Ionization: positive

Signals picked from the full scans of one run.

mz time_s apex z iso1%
679.665 1052 6.0e1 - -
539.536 1052 5.5e1 - -
532.478 1052 5.3e1 - -
520.473 1052 5.2e1 - -
685.623 1052 4.9e1 - -
686.429 1052 4.1e1 - -
217.101 1052 1.4e1 - -
508.472 1052 5.6e1 - -
498.485 1052 4.7e1 - -
555.556 1052 4.6e1 - -
557.450 1052 3.2e1 - -
468.448 1052 2.8e1 - -
747.737 1052 1.8e1 - -
136.015 1052 1.2e1 - -
659.613 1053 7.3e1 - -
537.510 1053 6.1e1 - -
657.587 1053 5.5e1 - -
549.507 1053 5.3e1 - -
542.541 1053 3.6e1 - -
494.469 1053 3.4e1 - -
571.473 1053 3.2e1 - -
772.766 1053 2.3e1 - -
492.443 1053 2.2e1 - -
490.430 1053 1.9e1 - -
407.328 1053 1.3e1 - -
595.582 1053 7.6e1 - -
680.685 1053 7.1e1 - -
673.632 1053 6.5e1 - -
682.602 1053 4.8e1 - -
556.562 1053 4.6e1 - -
146.983 1053 3.8e1 - -
541.544 1053 3.8e1 - -
313.232 1053 2.4e1 - -
659.602 1054 6.4e1 - -
684.624 1054 6.0e1 - -
698.646 1054 5.0e1 - -
703.674 1054 4.5e1 - -
509.476 1054 3.6e1 - -
513.409 1054 2.7e1 - -
725.673 1054 2.5e1 - -
186.145 1054 2.0e1 - -
682.617 1054 4.5e1 - -
728.676 1054 4.2e1 - -
570.574 1054 3.9e1 - -
401.926 1054 3.3e1 - -
741.684 1054 2.3e1 - -
507.464 1054 2.2e1 - -
751.517 1054 1.7e1 - -
521.476 1055 3.4e1 - -
720.696 1055 5.6e1 - -
573.493 1055 4.7e1 - -
413.270 1055 4.2e1 - -
639.655 1055 3.8e1 - -
666.814 1055 3.7e1 - -
741.879 1055 2.2e1 - -
647.603 1056 7.1e1 - -
656.609 1056 6.1e1 - -
100.109 1056 6.1e1 - -
802.777 1056 5.5e1 - -
683.618 1056 4.4e1 - -
555.564 1056 3.5e1 - -
486.505 1056 2.2e1 - -
575.398 1056 1.8e1 - -
102.125 1057 4.8e1 - -
721.565 1057 4.6e1 - -
686.442 1057 3.4e1 - -
525.520 1057 3.2e1 - -
487.368 1057 2.9e1 - -
107.965 1057 2.0e1 - -
577.545 1057 5.5e1 - -
1382.712 1057 2.2e1 - -
326.867 1057 2.1e1 - -
734.764 1058 7.2e1 - -
706.704 1058 7.2e1 - -
469.919 1058 5.2e1 - -
716.679 1058 5.0e1 - -
938.750 1058 4.5e1 - -
787.816 1058 3.4e1 - -
1246.718 1058 3.3e1 - -
447.895 1058 3.2e1 - -
145.983 1058 1.4e1 - -
1074.733 1058 3.6e1 - -
528.541 1058 3.5e1 - -
877.842 1058 3.3e1 - -
759.709 1058 2.9e1 - -
557.476 1058 2.9e1 - -
1149.772 1058 2.9e1 - -
530.834 1058 2.6e1 - -
887.759 1058 2.0e1 - -
1042.785 1059 7.2e1 - -
1110.781 1059 5.3e1 1 44
870.767 1059 4.7e1 - -
157.081 1059 4.4e1 - -
1314.742 1059 3.4e1 - -
511.492 1059 3.3e1 - -
105.951 1059 3.0e1 - -
786.780 1059 2.7e1 - -
516.449 1059 2.3e1 - -
500.508 1059 1.7e1 - -
642.590 1059 7.2e1 - -
575.516 1059 5.8e1 - -
732.720 1059 4.1e1 - -
523.489 1059 3.7e1 - -
1081.805 1059 3.0e1 - -
1142.723 1059 2.6e1 - -
854.787 1059 2.3e1 - -
1482.636 1059 1.8e1 - -
1194.733 1059 1.3e1 - -
623.609 1060 6.6e1 - -
645.605 1060 6.3e1 - -
669.603 1060 5.1e1 - -
809.857 1060 4.2e1 - -
701.665 1060 3.6e1 - -
401.937 1060 3.5e1 - -
496.483 1060 3.4e1 - -
1074.755 1060 3.1e1 - -
129.988 1060 3.0e1 - -
1278.688 1060 2.4e1 - -
421.322 1060 3.8e1 - -
498.494 1060 3.7e1 - -
571.487 1060 3.4e1 - -
548.513 1061 7.2e1 - -
539.523 1061 5.6e1 - -
716.696 1061 5.5e1 - -
741.863 1061 4.5e1 - -
655.575 1061 4.5e1 - -
494.458 1061 4.5e1 - -
605.892 1061 4.4e1 - -
673.882 1061 3.4e1 - -
518.468 1061 3.3e1 - -
923.817 1061 2.4e1 - -
782.727 1061 2.2e1 - -
565.531 1061 6.7e1 - -
601.528 1061 5.8e1 - -
519.464 1061 3.2e1 - -
511.503 1061 2.6e1 - -
517.447 1061 2.3e1 - -
603.552 1062 6.8e1 - -
721.587 1062 6.1e1 - -
526.519 1062 5.9e1 - -
641.578 1062 5.9e1 - -
670.623 1062 5.6e1 - -
802.786 1062 4.9e1 - -
569.573 1062 4.8e1 - -
723.630 1062 4.3e1 - -
532.478 1062 4.2e1 - -
484.482 1062 2.9e1 - -
719.852 1062 2.9e1 - -
519.458 1062 2.3e1 - -
510.492 1062 6.7e1 - -
677.651 1062 6.6e1 - -
589.534 1062 5.9e1 - -
619.432 1062 1.9e1 - -
574.532 1063 7.6e1 - -
617.561 1063 7.6e1 - -
522.495 1063 7.0e1 - -
577.532 1063 6.5e1 - -
589.544 1063 6.0e1 - -
612.521 1063 4.1e1 - -
694.484 1063 4.1e1 - -
525.515 1063 4.1e1 - -
469.913 1063 3.5e1 - -
528.539 1063 3.2e1 - -
708.513 1063 2.5e1 - -
894.816 1063 1.7e1 - -
651.646 1063 7.0e1 - -
597.613 1063 4.8e1 - -
787.823 1063 3.7e1 - -
518.452 1063 3.4e1 - -
242.922 1063 2.2e1 - -
628.562 1064 6.9e1 - -
526.527 1064 6.5e1 - -
714.673 1064 5.9e1 - -
703.659 1064 4.7e1 - -
506.465 1064 4.7e1 - -
613.541 1064 4.6e1 - -
559.483 1064 4.0e1 - -
406.332 1064 3.2e1 - -
447.902 1064 2.9e1 - -
778.724 1064 2.7e1 - -
652.665 1064 7.1e1 - -
614.548 1064 6.9e1 - -
706.690 1064 6.3e1 - -
586.515 1064 5.8e1 - -
684.635 1064 5.7e1 - -
600.535 1064 5.7e1 - -
520.473 1064 5.3e1 - -
802.764 1064 4.3e1 - -
421.330 1064 3.5e1 - -
406.326 1064 3.4e1 - -
764.507 1064 1.5e1 - -
670.614 1065 7.2e1 - -
702.665 1065 6.7e1 - -
572.505 1065 6.5e1 - -
643.578 1065 5.8e1 - -
615.548 1065 5.5e1 - -
496.473 1065 5.2e1 - -
546.492 1065 4.8e1 - -
730.709 1065 4.7e1 - -
523.481 1065 4.3e1 - -
